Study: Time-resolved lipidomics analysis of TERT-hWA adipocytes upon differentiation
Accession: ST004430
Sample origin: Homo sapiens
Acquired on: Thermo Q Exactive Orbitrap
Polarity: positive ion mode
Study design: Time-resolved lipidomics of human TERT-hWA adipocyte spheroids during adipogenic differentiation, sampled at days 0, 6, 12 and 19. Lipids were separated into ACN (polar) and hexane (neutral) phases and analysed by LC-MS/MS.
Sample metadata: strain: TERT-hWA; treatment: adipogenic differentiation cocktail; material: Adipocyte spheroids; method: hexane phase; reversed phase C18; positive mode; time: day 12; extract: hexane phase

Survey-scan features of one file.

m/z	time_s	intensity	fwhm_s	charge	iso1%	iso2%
544.8922	1957	2.9e5	51	-	-	-
259.1520	1957	2.8e5	154	-	-	-
284.3315	1957	2.8e5	13	-	-	-
697.8503	1957	2.6e5	16	-	-	-
799.8311	1957	2.6e5	8	-	-	-
583.8799	1957	2.5e5	43	-	-	-
867.8185	1957	2.4e5	8	-	-	-
901.8123	1957	2.3e5	8	-	-	-
663.8559	1957	2.3e5	8	-	-	-
257.1362	1957	2.2e5	19	-	-	-
896.7970	1957	2.2e5	11	-	-	-
833.8262	1957	2.2e5	8	-	-	-
612.8796	1957	2.1e5	16	-	-	-
935.8052	1957	2.1e5	8	-	-	-
558.8577	1957	2.0e5	24	-	-	-
626.8453	1957	2.0e5	13	-	-	-
315.1782	1957	2.0e5	19	-	-	-
964.7842	1957	1.9e5	11	-	-	-
457.2779	1957	1.9e5	29	-	-	-
694.8328	1957	1.8e5	16	-	-	-
680.8670	1957	1.7e5	13	-	-	-
401.2624	1957	1.7e5	8	-	-	-
719.8544	1957	1.7e5	13	-	-	-
787.8422	1957	1.6e5	13	-	-	-
969.7995	1957	1.6e5	8	-	-	-
331.2103	1957	1.6e5	8	-	-	-
651.8677	1957	1.6e5	24	-	-	-
1032.7722	1957	1.5e5	8	-	-	-
443.3348	1957	1.5e5	13	-	-	-
1003.7934	1957	1.5e5	8	-	-	-
748.8548	1957	1.4e5	13	-	-	-
359.2408	1957	1.4e5	13	-	-	-
423.2758	1957	1.4e5	8	-	-	-
413.8853	1957	1.4e5	13	-	-	-
271.1525	1957	1.2e5	32	-	-	-
830.8088	1957	1.2e5	11	-	-	-
345.8978	1957	1.2e5	13	-	-	-
629.8639	1957	1.2e5	13	-	-	-
1100.7583	1957	1.2e5	8	-	-	-
759.8539	1957	1.1e5	8	-	-	-
816.8424	1957	1.1e5	13	-	-	-
399.3086	1957	1.1e5	56	-	-	-
762.8205	1957	1.1e5	16	-	-	-
406.9530	1957	1.1e5	11	-	-	-
379.2491	1957	1.1e5	8	-	-	-
301.1622	1957	1.0e5	37	-	-	-
261.1312	1957	1.0e5	29	-	-	-
313.2360	1957	1.0e5	676	-	-	-
855.8278	1957	9.8e4	8	-	-	-
429.3194	1957	9.0e4	19	-	-	-
884.8297	1957	8.9e4	8	-	-	-
481.8732	1957	8.8e4	16	-	-	-
420.9688	1957	8.7e4	224	-	-	-
269.0746	1957	8.5e4	266	-	-	-
898.7968	1957	8.5e4	8	-	-	-
923.8164	1957	8.4e4	8	-	-	-
385.2923	1957	8.2e4	11	-	-	-
549.8611	1957	7.8e4	11	-	-	-
355.2819	1957	7.7e4	136	-	-	-
317.1941	1957	7.5e4	75	-	-	-
271.1890	1957	7.3e4	27	-	-	-
991.8025	1957	7.0e4	11	-	-	-
287.1473	1957	7.0e4	117	-	-	-
966.7865	1957	6.8e4	11	-	-	-
414.1836	1957	6.5e4	29	-	-	-
256.0796	1957	6.1e4	35	-	-	-
457.3504	1957	5.9e4	13	-	-	-
368.4254	1957	5.3e4	29	-	-	-
952.8169	1957	5.0e4	11	-	-	-
324.2173	1959	3.5e5	16	-	-	-
650.8510	1959	3.4e5	11	-	-	-
771.3531	1959	3.3e5	11	-	-	-
737.3596	1959	3.2e5	11	-	-	-
744.8447	1959	3.1e5	8	-	-	-
718.8386	1959	2.9e5	11	-	-	-
1144.7838	1959	2.8e5	8	-	-	-
846.8265	1959	2.6e5	11	-	-	-
880.8201	1959	2.5e5	11	-	-	-
351.0998	1959	2.4e5	21	1	20	-
270.9780	1959	2.4e5	13	-	-	-
778.8387	1959	2.4e5	11	-	-	-
812.8325	1959	2.4e5	11	-	-	-
975.3155	1959	2.3e5	8	2	130	-
710.8510	1959	2.1e5	8	-	-	-
948.8083	1959	1.8e5	11	2	58	-
317.1153	1959	1.8e5	40	-	-	-
635.3780	1959	1.8e5	8	-	-	-
474.9406	1959	1.3e5	11	-	-	-
676.8581	1959	1.3e5	11	-	-	-
847.3315	1959	1.3e5	11	-	-	-
264.9287	1959	1.2e5	11	-	-	-
773.8284	1959	1.1e5	13	-	-	-
1016.7953	1959	1.1e5	11	-	-	-
511.3279	1959	1.0e5	8	-	-	-
642.8640	1959	9.9e4	8	-	-	-
358.2510	1959	9.3e4	13	-	-	-
915.3185	1959	8.9e4	11	-	-	-
468.8915	1959	7.7e4	11	-	-	-
1152.7726	1959	6.4e4	11	-	-	-
1119.2794	1959	6.3e4	8	-	-	-
